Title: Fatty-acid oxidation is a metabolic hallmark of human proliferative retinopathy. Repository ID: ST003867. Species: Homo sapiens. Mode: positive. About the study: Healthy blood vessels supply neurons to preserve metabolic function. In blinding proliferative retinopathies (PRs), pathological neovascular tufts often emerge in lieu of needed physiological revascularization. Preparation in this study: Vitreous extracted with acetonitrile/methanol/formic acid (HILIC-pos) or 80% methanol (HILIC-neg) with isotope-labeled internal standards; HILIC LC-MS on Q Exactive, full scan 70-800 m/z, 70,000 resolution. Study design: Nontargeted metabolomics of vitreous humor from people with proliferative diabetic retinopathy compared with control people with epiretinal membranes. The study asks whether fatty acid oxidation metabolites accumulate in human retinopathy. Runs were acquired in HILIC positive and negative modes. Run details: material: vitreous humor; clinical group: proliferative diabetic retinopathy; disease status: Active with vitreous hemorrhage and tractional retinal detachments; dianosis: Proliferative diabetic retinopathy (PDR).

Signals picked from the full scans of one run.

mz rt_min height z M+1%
181.159 2.68 2.5e5 - -
463.232 2.68 1.2e5 - -
114.030 2.69 2.3e5 - -
163.148 2.69 1.2e5 - -
302.102 2.70 1.4e6 1 19
245.173 2.70 1.6e5 - -
199.169 2.70 1.3e5 - -
142.123 2.71 1.4e6 - -
188.128 2.71 1.1e6 - -
158.117 2.71 9.9e5 1 8
141.091 2.71 5.7e5 - -
273.168 2.72 6.5e5 1 13
266.102 2.72 4.5e5 - -
149.027 2.72 3.2e5 - -
298.274 2.72 2.8e5 - -
121.028 2.73 8.6e5 1 8
153.091 2.73 7.7e5 - -
124.112 2.73 6.2e5 1 10
125.096 2.73 6.0e5 1 10
199.168 2.73 1.4e5 - -
471.379 2.74 2.3e5 1 30
242.126 2.74 1.7e5 - -
316.284 2.74 1.5e5 - -
130.050 2.74 1.2e5 - -
143.126 2.74 1.2e5 - -
152.107 2.74 9.0e5 - -
199.060 2.74 3.0e5 - -
468.213 2.74 1.8e5 1 29
226.144 2.75 3.3e5 - -
363.118 2.75 1.1e5 - -
135.080 2.76 9.6e5 - -
319.129 2.76 7.8e5 1 19
107.085 2.76 4.4e5 - -
129.054 2.76 3.5e5 - -
165.076 2.76 2.6e5 - -
299.149 2.76 1.9e5 - -
244.154 2.76 1.5e5 - -
379.067 2.76 1.1e5 - -
142.025 2.77 5.3e5 - -
189.076 2.77 3.7e5 - -
171.065 2.77 1.2e5 - -
282.082 2.79 3.5e5 - -
251.185 2.79 2.1e5 - -
124.076 2.80 2.2e5 - -
493.145 2.81 1.8e5 - -
370.107 2.81 1.6e6 - -
195.032 2.81 1.4e5 - -
234.097 2.83 3.6e5 1 12
127.039 2.87 3.1e5 - -
371.110 2.87 2.4e5 - -
151.039 2.87 1.3e5 - -
153.002 2.88 1.5e5 - -
205.086 2.88 1.5e5 - -
156.102 2.88 2.3e5 - -
359.160 2.89 1.7e5 - -
214.084 2.89 1.1e5 - -
193.143 2.90 2.6e5 - -
200.988 2.91 3.1e5 - -
245.095 2.91 1.2e5 - -
127.050 2.92 1.8e6 - -
197.988 2.93 4.0e5 - -
153.102 2.95 3.3e5 - -
210.076 2.95 1.2e5 - -
154.122 2.96 8.2e5 1 9
192.032 2.96 4.3e5 - -
415.316 2.96 1.9e5 - -
204.123 2.96 1.1e5 - -
295.048 2.97 4.4e5 - -
301.004 2.97 3.1e5 - -
152.005 2.97 2.3e5 - -
514.218 2.97 1.2e5 1 35
120.011 2.99 5.0e5 - -
128.053 3.00 1.1e5 - -
173.044 3.01 1.1e5 - -
384.082 3.02 4.0e5 - -
199.063 3.02 1.7e5 - -
181.053 3.03 4.3e5 - -
224.030 3.04 1.2e5 - -
154.086 3.06 6.5e5 1 9
217.057 3.06 2.5e5 - -
174.051 3.07 4.6e5 - -
186.076 3.07 1.3e5 - -
228.983 3.08 1.1e5 - -
124.087 3.08 1.7e6 - -
259.092 3.08 3.7e5 1 13
81.045 3.08 1.7e5 - -
528.234 3.09 4.1e5 1 30
277.118 3.09 4.1e5 - -
165.112 3.09 1.3e5 - -
144.102 3.10 6.2e5 - -
200.092 3.10 4.6e5 1 10
172.097 3.10 3.6e5 - -
202.107 3.12 5.0e5 1 10
132.102 3.12 1.4e5 - -
246.097 3.12 1.4e5 - -
114.031 3.15 1.3e5 - -
90.055 3.15 1.2e5 - -
184.097 3.15 2.5e5 - -
232.081 3.19 1.2e5 - -
156.065 3.19 1.2e5 - -
